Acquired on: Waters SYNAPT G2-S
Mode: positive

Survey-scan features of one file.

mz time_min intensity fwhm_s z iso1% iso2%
623.5012 3.90 8.6e2 69 - - -
476.2739 3.90 8.6e2 29 - - -
189.1789 3.90 7.3e2 66 - - -
834.5214 3.90 6.6e2 24 - - -
835.5295 3.90 6.4e2 61 - - -
820.3065 3.90 5.4e2 25 - - -
152.1071 3.90 5.2e2 163 - - -
808.5027 3.96 9.9e2 37 1 68 -
220.1333 3.96 7.1e2 41 - - -
629.3169 3.96 6.6e2 37 - - -
186.1127 3.96 6.5e2 45 - - -
530.2024 3.96 4.2e2 24 - - -
102.0918 3.96 3.7e2 15 - - -
561.2633 3.96 3.6e2 44 - - -
207.0322 4.02 9.1e2 137 - - -
195.1569 4.02 8.3e2 110 - - -
709.1271 4.02 7.5e2 95 1 71 -
306.3058 4.02 6.9e2 180 - - -
763.2246 4.02 5.5e2 37 - - -
155.0854 4.02 5.4e2 66 - - -
237.2310 4.02 5.1e2 29 - - -
452.2793 4.02 4.4e2 42 - - -
520.2661 4.10 6.6e2 37 - - -
166.0723 4.10 6.2e2 20 - - -
541.2612 4.10 5.9e2 61 - - -
286.3097 4.10 5.4e2 45 - - -
324.9874 4.10 2.9e2 20 - - -
803.2517 4.16 1.1e3 20 - - -
282.0499 4.16 7.9e2 111 - - -
650.1658 4.16 7.2e2 110 - - -
211.1467 4.16 6.0e2 32 - - -
210.1844 4.16 5.7e2 142 - - -
339.2848 4.16 5.5e2 45 - - -
780.5576 4.16 5.1e2 25 - - -
413.2600 4.16 5.0e2 42 - - -
179.0357 4.16 4.7e2 41 - - -
170.1658 4.16 4.4e2 49 - - -
224.1265 4.16 4.0e2 29 - - -
289.1400 4.24 7.1e2 103 - - -
483.2746 4.24 7.0e2 41 - - -
